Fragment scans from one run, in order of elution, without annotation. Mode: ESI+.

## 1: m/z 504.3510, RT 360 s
<mzs>137.0735 147.0641 159.0934 248.1040 249.0947 362.2685 390.2702 486.3238 486.3483 504.3504</mzs>
<intensities>0.42 0.05 0.02 0.03 0.02 0.01 0.02 0.02 0.01 1.00</intensities>

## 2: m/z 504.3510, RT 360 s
<mzs>105.0750 120.0837 137.0730 138.0753 218.1524 231.0942 248.1122 266.1137 486.3213 504.3491</mzs>
<intensities>0.02 0.02 0.55 0.04 0.04 0.03 0.02 0.02 0.02 1.00</intensities>

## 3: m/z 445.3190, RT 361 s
<mzs>91.0573 93.0726 105.0741 107.0894 119.0903 131.0896 133.1042 145.1057 157.1052 223.1527</mzs>
<intensities>0.50 0.44 1.00 0.43 0.60 0.60 0.51 0.67 0.49 0.43</intensities>

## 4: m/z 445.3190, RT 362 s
<mzs>91.0577 93.0722 105.0728 119.0894 131.0900 133.1059 143.0879 145.1060 181.1055 195.1230</mzs>
<intensities>0.70 0.56 0.74 0.69 0.74 0.49 0.71 1.00 0.53 0.53</intensities>

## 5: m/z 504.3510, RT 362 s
<mzs>102.0567 122.0628 136.0806 137.0727 192.1439 231.1849 284.2657 373.1078 441.3182 504.3539</mzs>
<intensities>0.08 0.07 0.08 0.60 0.08 0.09 0.08 0.08 0.21 1.00</intensities>

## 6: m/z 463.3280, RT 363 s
<mzs>91.0595 95.0906 105.0736 119.0899 145.1050 157.1036 171.1201 183.1206 185.1391 195.1254</mzs>
<intensities>0.44 0.39 0.86 0.56 1.00 0.45 0.60 0.50 0.39 0.51</intensities>

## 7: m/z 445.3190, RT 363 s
<mzs>91.0577 93.0732 105.0740 119.0895 131.0911 133.1057 145.1039 157.1051 171.1229 185.1378</mzs>
<intensities>0.52 0.62 1.00 0.67 0.61 0.45 0.77 0.54 0.53 0.47</intensities>

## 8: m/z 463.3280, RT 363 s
<mzs>91.0569 105.0747 107.0897 119.0903 143.0881 145.1081 157.1034 171.1221 183.1200 197.1389</mzs>
<intensities>0.47 1.00 0.53 0.43 0.51 0.80 0.70 0.54 0.55 0.45</intensities>

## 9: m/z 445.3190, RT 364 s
<mzs>91.0593 93.0726 105.0740 119.0900 131.0886 143.0912 145.1070 169.1062 171.1217 185.1378</mzs>
<intensities>0.65 0.71 0.94 0.57 0.85 0.57 1.00 0.64 0.69 0.45</intensities>

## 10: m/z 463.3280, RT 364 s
<mzs>91.0574 93.0737 105.0739 107.0889 131.0900 145.1060 155.0890 171.1216 183.1224 185.1358</mzs>
<intensities>0.89 0.52 1.00 0.44 0.51 0.54 0.51 0.43 0.42 0.39</intensities>

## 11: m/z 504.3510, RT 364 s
<mzs>124.0796 131.0911 137.0737 138.0751 159.1079 225.1060 390.2650 427.7997 449.1611 504.3542</mzs>
<intensities>0.05 0.04 0.64 0.04 0.04 0.05 0.08 0.06 0.07 1.00</intensities>

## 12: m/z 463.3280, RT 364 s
<mzs>91.0579 93.0716 105.0745 119.0895 133.1051 145.1059 159.1229 169.1078 183.1222 197.1368</mzs>
<intensities>0.84 0.79 1.00 0.60 0.58 0.87 0.59 0.59 0.72 0.68</intensities>

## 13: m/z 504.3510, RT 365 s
<mzs>137.0730 138.0810 177.1248 227.1718 362.2607 390.2669 397.7251 420.1411 486.3494 504.3557</mzs>
<intensities>0.82 0.03 0.03 0.04 0.03 0.03 0.02 0.02 0.07 1.00</intensities>

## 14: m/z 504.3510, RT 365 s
<mzs>125.0250 137.0730 138.0775 147.0560 390.2727 408.2892 430.0860 460.0356 486.3518 504.3488</mzs>
<intensities>0.02 0.45 0.03 0.03 0.06 0.02 0.02 0.02 0.04 1.00</intensities>

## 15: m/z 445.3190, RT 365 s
<mzs>91.0573 93.0745 105.0733 119.0899 131.0907 143.0899 145.1060 157.1058 183.1216 185.1355</mzs>
<intensities>0.57 0.83 0.81 0.62 0.94 0.66 1.00 0.73 0.56 0.58</intensities>

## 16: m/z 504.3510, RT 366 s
<mzs>137.0729 138.0765 248.1052 390.2661 486.3312 504.3521</mzs>
<intensities>0.81 0.02 0.03 0.03 0.03 1.00</intensities>

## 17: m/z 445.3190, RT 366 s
<mzs>91.0565 93.0738 105.0749 131.0897 136.0657 143.0904 145.1052 147.1212 181.1045 183.1219</mzs>
<intensities>0.74 0.61 0.88 0.81 0.75 0.55 1.00 0.46 0.54 0.79</intensities>

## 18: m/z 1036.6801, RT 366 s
<mzs>199.1847 227.1827 342.2092 352.2180 370.2341 395.2734 441.2811 465.3054 483.3170 685.4639</mzs>
<intensities>0.47 0.76 0.43 1.00 0.91 0.50 0.75 0.45 0.57 0.50</intensities>

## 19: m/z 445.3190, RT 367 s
<mzs>91.0588 93.0735 105.0737 131.0900 133.1069 136.0648 143.0899 145.1061 155.0934 157.1067</mzs>
<intensities>0.74 0.60 1.00 0.70 0.76 0.60 0.86 1.00 0.54 0.69</intensities>

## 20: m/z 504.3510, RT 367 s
<mzs>137.0735 138.0774 248.1064 390.2696 486.3439 504.3518</mzs>
<intensities>0.92 0.05 0.02 0.03 0.04 1.00</intensities>

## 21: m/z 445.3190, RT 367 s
<mzs>91.0579 93.0727 95.0904 105.0743 107.0892 119.0900 136.0654 143.0902 145.1066 183.1229</mzs>
<intensities>0.97 0.89 0.63 1.00 0.68 0.96 0.73 0.90 0.71 0.71</intensities>

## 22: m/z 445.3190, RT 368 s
<mzs>91.0581 93.0742 95.0875 105.0743 131.0872 133.1063 136.0666 143.0906 145.1055 155.0899</mzs>
<intensities>0.69 0.66 0.56 1.00 0.56 0.62 0.58 0.66 0.99 0.55</intensities>

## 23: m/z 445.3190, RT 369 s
<mzs>91.0568 93.0736 105.0734 119.0895 143.0906 145.1053 155.0917 157.1057 169.1045 195.1229</mzs>
<intensities>0.91 0.91 1.00 0.57 0.66 0.84 0.50 0.75 0.50 0.52</intensities>

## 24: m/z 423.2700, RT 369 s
<mzs>147.1120 192.1456 218.1597 263.1591 293.1649 334.2109 379.2431 380.2486 405.2585 406.2654</mzs>
<intensities>0.09 0.09 0.14 0.35 0.11 0.09 0.32 0.09 1.00 0.21</intensities>

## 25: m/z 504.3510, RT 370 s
<mzs>137.0721 138.0758 147.0554 191.0087 362.2755 390.2675 486.3411 504.3505</mzs>
<intensities>0.83 0.04 0.03 0.02 0.03 0.02 0.07 1.00</intensities>

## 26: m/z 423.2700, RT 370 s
<mzs>192.1429 218.1588 263.1591 291.1963 293.1693 319.1860 334.2099 379.2405 405.2586 406.2623</mzs>
<intensities>0.10 0.25 0.37 0.09 0.09 0.05 0.06 0.19 1.00 0.27</intensities>

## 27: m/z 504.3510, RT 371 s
<mzs>131.0917 137.0729 138.0761 147.0575 183.1190 249.0834 390.2672 391.2738 407.7957 504.3523</mzs>
<intensities>0.03 0.78 0.05 0.04 0.02 0.02 0.05 0.03 0.03 1.00</intensities>

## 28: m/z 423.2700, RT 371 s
<mzs>218.1603 263.1581 264.1676 291.1953 293.1700 309.2026 379.2432 380.2459 405.2613 406.2608</mzs>
<intensities>0.21 0.30 0.07 0.05 0.09 0.07 0.21 0.05 1.00 0.22</intensities>

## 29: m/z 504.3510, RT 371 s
<mzs>105.0716 137.0719 138.0752 147.0562 178.1293 196.0198 390.2702 391.2723 486.3564 504.3517</mzs>
<intensities>0.05 0.95 0.05 0.04 0.05 0.04 0.05 0.04 0.04 1.00</intensities>

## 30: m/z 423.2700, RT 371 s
<mzs>192.1429 218.1597 263.1584 291.1943 293.1694 334.2064 379.2456 380.2497 405.2603 406.2616</mzs>
<intensities>0.12 0.13 0.51 0.14 0.10 0.13 0.46 0.15 1.00 0.30</intensities>

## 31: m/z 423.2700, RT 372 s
<mzs>147.1053 175.1355 192.1455 263.1593 293.1675 308.1959 334.2066 379.2449 405.2612 406.2619</mzs>
<intensities>0.12 0.08 0.08 0.38 0.08 0.09 0.10 0.41 1.00 0.17</intensities>

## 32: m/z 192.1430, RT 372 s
<mzs>77.0449 106.0715 107.0544 120.0844 121.0938 132.0809 134.0998 135.0491 148.1167 165.0783</mzs>
<intensities>0.15 0.44 0.21 0.56 0.29 0.14 1.00 0.16 0.18 0.24</intensities>

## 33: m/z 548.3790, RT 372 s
<mzs>137.0728 138.0703 248.1090 266.1225 290.1205 308.1306 309.1284 406.3024 434.3012 548.3790</mzs>
<intensities>0.30 0.03 0.03 0.02 0.02 0.09 0.01 0.03 0.05 1.00</intensities>

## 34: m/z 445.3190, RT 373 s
<mzs>91.0581 93.0720 105.0735 119.0885 131.0894 133.1053 143.0907 145.1064 157.1060 169.1078</mzs>
<intensities>0.72 0.80 1.00 0.65 0.84 0.57 0.77 0.95 0.68 0.70</intensities>

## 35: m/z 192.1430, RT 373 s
<mzs>105.0725 106.0697 107.0549 107.0894 118.0711 120.0814 121.0912 122.0966 134.0994 165.0733</mzs>
<intensities>0.24 0.56 0.25 0.22 0.24 0.36 0.39 0.24 1.00 0.31</intensities>

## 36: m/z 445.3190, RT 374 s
<mzs>91.0578 93.0735 95.0893 105.0736 119.0900 131.0897 143.0894 145.1051 183.1221 195.1207</mzs>
<intensities>0.64 0.67 0.41 0.93 1.00 0.51 0.56 0.74 0.42 0.43</intensities>

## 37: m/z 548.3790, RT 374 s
<mzs>137.0730 138.0642 138.0771 290.1164 308.1300 309.1283 406.3031 434.2968 530.3680 548.3774</mzs>
<intensities>0.48 0.02 0.02 0.04 0.06 0.02 0.03 0.04 0.02 1.00</intensities>

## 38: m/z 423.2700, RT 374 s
<mzs>218.1623 238.1524 263.1566 264.1652 266.1815 293.1671 309.1945 379.2474 405.2592 406.2618</mzs>
<intensities>0.23 0.35 0.65 0.15 0.24 0.21 0.18 0.24 1.00 0.26</intensities>

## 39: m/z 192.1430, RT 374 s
<mzs>91.0592 93.0769 94.0728 106.0691 120.0827 121.0878 134.1010 149.1251 165.0741 179.0937</mzs>
<intensities>0.18 0.28 0.18 0.81 0.54 0.29 1.00 0.22 0.34 0.19</intensities>

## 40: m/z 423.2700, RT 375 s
<mzs>218.1632 238.1551 239.1626 251.1608 263.1578 266.1835 293.1726 379.2460 405.2597 406.2589</mzs>
<intensities>0.16 0.27 0.18 0.20 0.38 0.16 0.26 0.40 1.00 0.22</intensities>

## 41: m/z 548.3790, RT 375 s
<mzs>137.0735 194.0475 248.1104 266.1180 290.1168 308.1280 406.3042 434.2975 435.2946 548.3790</mzs>
<intensities>0.47 0.02 0.02 0.02 0.05 0.11 0.05 0.09 0.02 1.00</intensities>

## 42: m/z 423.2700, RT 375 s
<mzs>91.0570 192.1456 238.1518 239.1573 252.1740 263.1579 353.2279 379.2512 405.2616 406.2727</mzs>
<intensities>0.22 0.31 0.49 0.27 0.20 0.52 0.31 0.52 1.00 0.35</intensities>

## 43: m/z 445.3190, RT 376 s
<mzs>93.0732 105.0736 107.0886 119.0900 131.0899 133.1058 145.1053 155.0914 171.1198 197.1378</mzs>
<intensities>0.61 1.00 0.35 0.43 0.56 0.42 0.69 0.37 0.41 0.45</intensities>

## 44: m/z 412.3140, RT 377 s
<mzs>84.0497 91.0578 93.0745 95.0896 102.0572 130.0529 148.0683 153.0640 218.1681 223.1480</mzs>
<intensities>1.00 0.18 0.15 0.18 0.64 0.63 0.25 0.29 0.17 0.14</intensities>

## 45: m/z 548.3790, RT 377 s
<mzs>93.0700 137.0731 138.0760 194.0527 290.1199 308.1335 406.3060 407.3054 434.2928 548.3781</mzs>
<intensities>0.03 0.50 0.02 0.03 0.05 0.09 0.05 0.02 0.04 1.00</intensities>

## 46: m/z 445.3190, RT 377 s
<mzs>91.0568 93.0728 105.0741 107.0886 119.0882 131.0907 143.0900 145.1057 157.1053 183.1236</mzs>
<intensities>0.53 0.58 1.00 0.38 0.39 0.58 0.48 0.80 0.47 0.42</intensities>

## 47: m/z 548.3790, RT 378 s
<mzs>137.0728 181.1402 249.0875 290.1238 308.1284 406.3033 434.2973 435.3024 505.1038 548.3779</mzs>
<intensities>0.47 0.03 0.03 0.03 0.08 0.04 0.08 0.02 0.02 1.00</intensities>

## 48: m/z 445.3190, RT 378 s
<mzs>93.0736 105.0741 117.0716 131.0902 133.1051 143.0892 145.1064 157.1065 185.1383 195.1238</mzs>
<intensities>0.46 1.00 0.38 0.55 0.44 0.48 0.82 0.43 0.39 0.43</intensities>

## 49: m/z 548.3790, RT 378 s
<mzs>137.0726 138.0784 181.1378 194.0479 248.1021 290.1236 308.1346 434.3013 505.1264 548.3776</mzs>
<intensities>0.43 0.04 0.08 0.04 0.05 0.05 0.05 0.14 0.04 1.00</intensities>

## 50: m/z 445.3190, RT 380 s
<mzs>91.0580 93.0729 105.0733 107.0892 119.0889 131.0905 145.1056 157.1052 169.1079 197.1357</mzs>
<intensities>0.58 0.55 1.00 0.54 0.65 0.52 0.67 0.51 0.45 0.55</intensities>

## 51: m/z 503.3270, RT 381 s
<mzs>81.0679 137.0688 138.0764 146.0935 267.1178 296.1576 426.8105 485.3354 486.3174 503.3253</mzs>
<intensities>0.03 0.03 0.04 0.03 0.03 0.05 0.03 0.03 0.03 1.00</intensities>

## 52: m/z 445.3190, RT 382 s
<mzs>91.0583 93.0730 105.0734 131.0902 143.0908 145.1040 169.1056 183.1219 185.1372 195.1182</mzs>
<intensities>0.73 0.66 1.00 0.52 0.76 0.82 0.53 0.77 0.60 0.51</intensities>

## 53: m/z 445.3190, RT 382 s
<mzs>91.0584 93.0732 95.0886 105.0730 131.0897 133.1052 145.1053 169.1062 183.1214 211.1532</mzs>
<intensities>0.52 0.46 0.51 0.83 0.46 0.44 1.00 0.43 0.42 0.48</intensities>

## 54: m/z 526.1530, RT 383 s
<mzs>72.0852 115.0897 209.1189 250.0950 270.2125 292.9800 305.9849 376.0674 378.0781 483.1436</mzs>
<intensities>0.17 0.12 0.18 0.14 0.21 0.20 0.12 1.00 0.15 0.56</intensities>

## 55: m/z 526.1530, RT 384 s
<mzs>102.0587 115.0895 171.1825 225.1404 230.0716 292.9848 350.0730 376.0683 436.3500 483.1436</mzs>
<intensities>0.45 0.34 0.45 0.24 0.34 0.29 0.22 1.00 0.29 0.25</intensities>

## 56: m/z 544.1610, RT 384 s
<mzs>292.9816 305.9912 350.0910 374.0918 376.0697 377.0704 392.1006 393.1046 394.0977 434.1092</mzs>
<intensities>0.11 0.10 0.09 0.09 0.73 0.11 1.00 0.17 0.13 0.11</intensities>

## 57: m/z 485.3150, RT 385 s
<mzs>134.1013 172.1111 186.0969 192.1413 244.9241 305.0840 316.9650 323.0692 331.0066 376.0628</mzs>
<intensities>0.83 0.51 1.00 0.46 0.39 0.36 0.40 0.44 0.41 0.37</intensities>

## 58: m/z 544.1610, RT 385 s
<mzs>292.9841 293.9858 376.0699 377.0717 378.0686 392.1011 393.1038 394.0948 434.1113 484.1394</mzs>
<intensities>0.09 0.06 0.68 0.12 0.06 1.00 0.21 0.14 0.10 0.11</intensities>

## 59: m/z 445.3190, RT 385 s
<mzs>91.0586 93.0731 105.0738 107.0894 119.0894 131.0909 143.0895 145.1058 157.1055 183.1241</mzs>
<intensities>1.00 0.70 0.96 0.53 0.71 0.53 0.71 0.84 0.55 0.65</intensities>

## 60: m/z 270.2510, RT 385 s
<mzs>88.0797 91.0548 95.0880 102.0892 123.0974 130.0741 146.1010 154.0876 172.1312 181.9357</mzs>
<intensities>1.00 0.22 0.09 0.15 0.08 0.07 0.07 0.14 0.11 0.07</intensities>

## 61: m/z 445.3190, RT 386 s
<mzs>93.0748 95.0887 105.0749 107.0877 119.0885 131.0903 145.1048 169.1051 171.1238 195.1231</mzs>
<intensities>0.63 0.55 0.76 0.51 0.56 0.98 1.00 0.56 0.53 0.59</intensities>

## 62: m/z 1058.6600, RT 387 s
<mzs>594.3561 707.4423 708.4431 742.4832 743.4851 814.4750 815.4720 832.4706 945.5704 1058.6567</mzs>
<intensities>0.02 0.05 0.02 0.03 0.01 0.07 0.03 0.01 0.04 1.00</intensities>

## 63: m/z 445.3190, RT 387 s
<mzs>91.0573 93.0740 105.0738 119.0888 131.0900 133.1044 143.0904 145.1049 159.1207 171.1214</mzs>
<intensities>0.52 0.51 1.00 0.52 0.62 0.40 0.50 0.76 0.54 0.40</intensities>

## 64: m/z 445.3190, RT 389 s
<mzs>91.0573 93.0734 105.0747 107.0887 119.0895 131.0885 133.1064 143.0907 145.1064 183.1226</mzs>
<intensities>0.60 0.86 0.82 0.58 0.74 1.00 0.59 0.59 0.93 0.63</intensities>

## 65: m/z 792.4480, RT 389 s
<mzs>84.0490 102.0584 115.0904 136.0797 148.1165 176.1140 190.1289 191.1329 226.1244 249.1679</mzs>
<intensities>0.13 0.11 0.19 0.31 0.52 0.11 1.00 0.15 0.26 0.12</intensities>

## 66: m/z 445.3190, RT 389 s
<mzs>91.0580 93.0739 105.0738 107.0891 119.0884 131.0896 143.0880 145.1072 157.1048 159.1218</mzs>
<intensities>0.63 0.90 1.00 0.50 0.42 0.72 0.58 0.75 0.57 0.43</intensities>

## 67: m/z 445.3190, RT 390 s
<mzs>91.0579 93.0740 105.0739 107.0895 119.0906 131.0899 133.1046 143.0905 145.1064 171.1213</mzs>
<intensities>0.62 0.67 1.00 0.50 0.58 0.62 0.60 0.50 0.76 0.50</intensities>

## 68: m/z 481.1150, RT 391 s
<mzs>252.9629 291.9726 292.9803 293.9858 294.9818 305.9901 334.0192 376.0689 377.0703 378.0673</mzs>
<intensities>0.06 0.09 0.28 0.12 0.05 0.18 0.06 1.00 0.19 0.10</intensities>

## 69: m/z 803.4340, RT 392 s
<mzs>84.0483 86.1024 102.0585 136.0799 148.1161 176.1106 190.1308 193.1371 254.2533 730.3577</mzs>
<intensities>0.52 0.21 0.29 0.37 1.00 0.18 0.90 0.16 0.18 0.26</intensities>

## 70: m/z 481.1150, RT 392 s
<mzs>252.9621 291.9742 292.9815 293.9866 305.9896 320.0070 334.0212 376.0688 377.0696 378.0650</mzs>
<intensities>0.07 0.06 0.34 0.12 0.21 0.06 0.05 1.00 0.18 0.11</intensities>

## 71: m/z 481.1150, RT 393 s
<mzs>252.9610 291.9727 292.9804 293.9858 305.9899 320.0058 334.0189 376.0681 377.0710 378.0648</mzs>
<intensities>0.09 0.07 0.34 0.12 0.21 0.06 0.06 1.00 0.19 0.13</intensities>

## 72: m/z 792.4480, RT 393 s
<mzs>70.0679 84.0488 102.0584 115.0908 136.0808 148.1175 190.1281 193.1392 218.1239 226.1262</mzs>
<intensities>0.15 0.16 0.20 0.20 0.31 0.56 1.00 0.19 0.15 0.26</intensities>

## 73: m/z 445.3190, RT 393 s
<mzs>93.0741 95.0887 105.0734 107.0902 119.0884 131.0900 133.1050 143.0883 145.1053 169.1061</mzs>
<intensities>0.61 0.50 1.00 0.55 0.51 0.70 0.49 0.66 0.86 0.46</intensities>

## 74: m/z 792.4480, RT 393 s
<mzs>84.0483 102.0582 115.0891 136.0803 148.1166 190.1279 191.1298 193.1385 198.1290 226.1249</mzs>
<intensities>0.14 0.12 0.23 0.32 0.61 1.00 0.15 0.18 0.12 0.27</intensities>

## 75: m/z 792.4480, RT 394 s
<mzs>84.0485 86.0993 102.0547 136.0793 148.1176 190.1291 191.1344 226.1238 249.1617 272.3285</mzs>
<intensities>0.15 0.14 0.17 0.50 0.53 1.00 0.16 0.32 0.30 0.15</intensities>

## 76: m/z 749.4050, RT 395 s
<mzs>105.0719 133.1067 145.1028 243.0544 301.0589 303.0765 304.0778 305.0750 469.3173 749.4048</mzs>
<intensities>0.02 0.03 0.02 0.05 0.14 1.00 0.11 0.03 0.06 0.15</intensities>

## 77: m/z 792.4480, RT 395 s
<mzs>84.0477 102.0578 115.0900 136.0801 148.1159 190.1283 193.1434 218.1297 226.1255 370.2184</mzs>
<intensities>0.37 0.22 0.13 0.41 0.82 1.00 0.18 0.18 0.47 0.14</intensities>

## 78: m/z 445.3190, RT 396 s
<mzs>91.0576 93.0726 105.0730 107.0894 119.0908 131.0903 143.0900 145.1062 157.1067 183.1202</mzs>
<intensities>0.59 0.61 0.77 0.49 0.68 0.67 0.48 1.00 0.51 0.50</intensities>

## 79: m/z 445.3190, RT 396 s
<mzs>91.0568 93.0727 105.0727 119.0890 131.0896 133.1055 143.0896 145.1053 147.1197 159.1217</mzs>
<intensities>0.53 0.65 1.00 0.52 0.64 0.51 0.74 0.93 0.48 0.57</intensities>

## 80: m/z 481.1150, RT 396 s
<mzs>252.9599 291.9731 292.9805 293.9853 305.9885 320.0041 334.0197 376.0672 377.0692 378.0650</mzs>
<intensities>0.07 0.07 0.33 0.12 0.20 0.04 0.06 1.00 0.20 0.11</intensities>

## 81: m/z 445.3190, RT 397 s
<mzs>91.0576 93.0738 105.0730 119.0892 131.0887 133.1044 143.0892 145.1046 185.1358 195.1228</mzs>
<intensities>0.79 0.82 0.93 0.99 0.71 0.81 0.83 1.00 0.85 0.64</intensities>

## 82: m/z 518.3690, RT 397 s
<mzs>86.0998 105.0729 119.0893 130.0545 137.0712 199.1875 218.0607 305.9907 376.0698 518.3679</mzs>
<intensities>0.04 0.09 0.04 0.03 0.44 0.04 0.04 0.03 0.06 1.00</intensities>

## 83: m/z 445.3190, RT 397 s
<mzs>91.0573 93.0745 95.0890 105.0735 107.0883 131.0905 133.1057 143.0888 145.1057 209.1386</mzs>
<intensities>0.62 0.63 0.42 0.81 0.43 0.60 0.46 0.47 1.00 0.43</intensities>

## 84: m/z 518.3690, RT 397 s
<mzs>86.0997 124.0392 137.0728 138.0743 292.9834 305.9863 376.0741 404.2875 500.3558 518.3685</mzs>
<intensities>0.04 0.03 0.40 0.03 0.04 0.03 0.06 0.04 0.06 1.00</intensities>

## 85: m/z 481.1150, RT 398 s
<mzs>251.9543 252.9604 291.9727 292.9811 293.9847 305.9888 334.0194 376.0674 377.0695 378.0660</mzs>
<intensities>0.05 0.07 0.09 0.30 0.12 0.21 0.06 1.00 0.15 0.10</intensities>

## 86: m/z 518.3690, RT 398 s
<mzs>72.0818 85.0525 86.0992 102.0570 119.0875 137.0712 185.1675 376.0708 404.2854 518.3679</mzs>
<intensities>0.03 0.02 0.06 0.04 0.03 0.49 0.03 0.04 0.04 1.00</intensities>

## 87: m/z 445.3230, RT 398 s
<mzs>91.0568 93.0735 95.0883 105.0740 119.0897 131.0897 143.0892 145.1051 169.1057 185.1369</mzs>
<intensities>0.56 0.48 0.44 1.00 0.52 0.58 0.56 0.74 0.46 0.44</intensities>

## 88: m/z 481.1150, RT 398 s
<mzs>251.9538 252.9631 291.9737 292.9809 293.9865 305.9899 334.0195 376.0695 377.0727 378.0667</mzs>
<intensities>0.05 0.10 0.07 0.30 0.09 0.21 0.06 1.00 0.18 0.06</intensities>

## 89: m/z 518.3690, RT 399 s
<mzs>86.1014 137.0734 201.1302 248.1100 255.1751 305.9860 326.2252 376.0663 500.3450 518.3665</mzs>
<intensities>0.06 0.33 0.05 0.03 0.04 0.03 0.05 0.10 0.03 1.00</intensities>

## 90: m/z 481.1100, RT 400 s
<mzs>169.9792 252.9567 291.9717 292.9816 293.9882 305.9898 334.0212 376.0686 377.0722 378.0632</mzs>
<intensities>0.05 0.06 0.09 0.33 0.13 0.20 0.07 1.00 0.17 0.13</intensities>

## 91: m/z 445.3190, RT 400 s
<mzs>91.0582 93.0733 95.0885 105.0735 119.0900 131.0888 143.0880 145.1062 157.1041 183.1228</mzs>
<intensities>0.57 0.45 0.46 1.00 0.61 0.45 0.51 0.79 0.45 0.54</intensities>

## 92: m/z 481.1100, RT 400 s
<mzs>169.9784 252.9619 291.9743 292.9788 293.9885 305.9879 334.0162 376.0694 377.0707 378.0668</mzs>
<intensities>0.07 0.08 0.06 0.29 0.08 0.14 0.09 1.00 0.18 0.09</intensities>

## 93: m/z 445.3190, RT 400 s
<mzs>91.0578 93.0725 105.0739 107.0890 119.0888 131.0894 133.1051 143.0905 145.1055 195.1228</mzs>
<intensities>0.56 0.70 1.00 0.43 0.54 0.65 0.53 0.55 0.93 0.54</intensities>

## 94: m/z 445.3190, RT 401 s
<mzs>91.0564 93.0727 105.0737 119.0901 131.0898 143.0884 145.1054 157.1046 169.1059 185.1352</mzs>
<intensities>0.66 0.72 0.98 0.63 0.75 0.97 1.00 0.54 0.54 0.46</intensities>

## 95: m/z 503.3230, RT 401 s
<mzs>108.0717 121.0967 138.1179 316.1383 319.8646 334.0204 336.1756 455.6748 485.3235 503.3240</mzs>
<intensities>0.08 0.06 0.07 0.07 0.10 0.13 0.06 0.07 0.14 1.00</intensities>

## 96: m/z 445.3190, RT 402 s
<mzs>91.0585 93.0740 105.0736 107.0887 117.0737 119.0894 131.0900 143.0886 145.1042 155.0906</mzs>
<intensities>0.56 0.94 1.00 0.48 0.48 0.61 0.62 0.62 0.65 0.52</intensities>

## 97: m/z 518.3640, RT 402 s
<mzs>84.0493 86.1002 95.0969 121.1064 133.1045 137.0725 199.1846 404.2937 500.3572 518.3686</mzs>
<intensities>0.03 0.06 0.02 0.02 0.02 0.45 0.04 0.03 0.03 1.00</intensities>

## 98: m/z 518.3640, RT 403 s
<mzs>81.0712 86.1012 102.0569 137.0728 138.0777 199.1867 248.1040 404.2928 501.3579 518.3657</mzs>
<intensities>0.03 0.06 0.03 0.42 0.03 0.02 0.03 0.03 0.03 1.00</intensities>

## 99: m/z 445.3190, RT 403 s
<mzs>91.0579 93.0740 105.0732 119.0891 131.0905 133.1055 143.0891 145.1051 159.1223 169.1052</mzs>
<intensities>0.45 0.60 1.00 0.47 0.54 0.45 0.50 0.72 0.36 0.41</intensities>

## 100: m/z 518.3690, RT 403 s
<mzs>137.0725 138.0741 199.1855 201.1341 248.1046 388.2701 404.2838 434.5126 500.3457 518.3654</mzs>
<intensities>0.26 0.02 0.04 0.01 0.02 0.01 0.01 0.01 0.03 1.00</intensities>

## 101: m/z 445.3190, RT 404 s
<mzs>91.0581 93.0727 105.0728 107.0899 119.0903 131.0887 133.1042 143.0893 145.1075 183.1210</mzs>
<intensities>0.50 0.64 1.00 0.47 0.41 0.57 0.44 0.58 0.80 0.48</intensities>

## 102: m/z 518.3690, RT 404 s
<mzs>84.0493 86.0990 137.0732 138.0802 199.1873 201.1313 223.1737 404.2790 500.3582 518.3668</mzs>
<intensities>0.02 0.08 0.38 0.03 0.02 0.02 0.02 0.02 0.05 1.00</intensities>

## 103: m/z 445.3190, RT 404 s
<mzs>91.0584 93.0738 105.0736 131.0914 133.1063 143.0895 145.1051 159.1205 171.1193 195.1233</mzs>
<intensities>0.69 0.63 0.76 0.70 0.55 0.74 1.00 0.65 0.51 0.49</intensities>

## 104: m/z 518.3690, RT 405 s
<mzs>137.0724 138.0791 147.0580 177.1700 199.1873 201.1272 248.1053 328.1841 500.3549 518.3656</mzs>
<intensities>0.28 0.02 0.02 0.02 0.02 0.04 0.03 0.02 0.04 1.00</intensities>

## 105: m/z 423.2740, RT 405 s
<mzs>147.1057 218.1667 263.1592 280.1815 293.1653 308.1951 379.2451 380.2478 405.2602 406.2611</mzs>
<intensities>0.11 0.15 0.61 0.08 0.36 0.19 0.65 0.24 1.00 0.24</intensities>

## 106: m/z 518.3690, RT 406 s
<mzs>84.0481 86.1006 102.0610 109.1027 137.0732 185.1701 199.1844 201.1313 352.2140 518.3674</mzs>
<intensities>0.04 0.11 0.03 0.04 0.37 0.03 0.04 0.06 0.03 1.00</intensities>

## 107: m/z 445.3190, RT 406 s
<mzs>91.0579 93.0727 105.0745 119.0905 131.0884 143.0901 145.1060 157.1061 159.1218 195.1217</mzs>
<intensities>0.45 0.65 0.83 0.39 0.51 0.40 1.00 0.47 0.47 0.44</intensities>

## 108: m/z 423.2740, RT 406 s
<mzs>192.1447 218.1570 263.1612 293.1719 308.1968 333.2075 379.2450 380.2455 405.2623 406.2634</mzs>
<intensities>0.16 0.13 0.25 0.26 0.26 0.10 0.65 0.22 1.00 0.17</intensities>

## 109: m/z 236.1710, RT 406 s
<mzs>106.0685 107.0763 108.0827 122.1007 123.1053 135.1069 146.1004 150.1318 160.1153 178.1295</mzs>
<intensities>0.19 0.28 0.08 1.00 0.10 0.05 0.08 0.10 0.05 0.05</intensities>

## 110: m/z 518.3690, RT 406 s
<mzs>72.0824 84.0467 86.0997 137.0738 145.1080 199.1901 201.1286 404.2803 500.3589 518.3679</mzs>
<intensities>0.04 0.07 0.13 0.40 0.03 0.06 0.10 0.04 0.04 1.00</intensities>

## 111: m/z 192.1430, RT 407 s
<mzs>79.0553 106.0694 107.0768 119.0777 120.0844 121.0938 122.1000 134.1017 135.1063 148.1180</mzs>
<intensities>0.23 0.42 0.25 0.15 0.74 0.16 0.16 1.00 0.22 0.34</intensities>

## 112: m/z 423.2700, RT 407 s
<mzs>192.1412 218.1610 263.1603 291.1925 293.1700 308.1970 379.2456 380.2469 405.2613 406.2653</mzs>
<intensities>0.11 0.10 0.35 0.08 0.25 0.17 0.79 0.19 1.00 0.19</intensities>

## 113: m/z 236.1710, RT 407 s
<mzs>106.0694 107.0769 108.0844 122.1007 123.1045 135.1103 136.1161 146.1001 150.1329 178.1295</mzs>
<intensities>0.14 0.29 0.08 1.00 0.10 0.04 0.05 0.06 0.08 0.06</intensities>

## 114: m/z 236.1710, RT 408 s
<mzs>106.0702 107.0769 108.0826 122.1009 123.1041 136.1166 146.1004 150.1325 160.1168 178.1263</mzs>
<intensities>0.18 0.25 0.06 1.00 0.07 0.04 0.07 0.11 0.04 0.04</intensities>

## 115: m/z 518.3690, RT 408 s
<mzs>86.0911 86.1008 102.0601 137.0735 138.0809 199.1896 201.1193 201.1338 269.1958 518.3666</mzs>
<intensities>0.05 0.15 0.06 0.57 0.05 0.07 0.05 0.07 0.04 1.00</intensities>

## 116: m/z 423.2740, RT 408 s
<mzs>192.1450 218.1589 263.1590 264.1618 293.1711 308.1943 379.2456 380.2460 405.2623 406.2630</mzs>
<intensities>0.18 0.16 0.59 0.20 0.38 0.21 1.00 0.25 0.97 0.32</intensities>

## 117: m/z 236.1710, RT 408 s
<mzs>106.0694 107.0771 108.0845 122.1006 123.1049 136.1169 146.1012 150.1321 160.1172 178.1293</mzs>
<intensities>0.17 0.26 0.05 1.00 0.10 0.04 0.05 0.13 0.06 0.05</intensities>

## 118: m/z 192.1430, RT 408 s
<mzs>77.0420 106.0699 107.0788 118.0691 120.0856 121.0917 122.1000 134.1016 135.1045 148.1178</mzs>
<intensities>0.14 0.41 0.24 0.12 0.90 0.30 0.22 1.00 0.22 0.32</intensities>
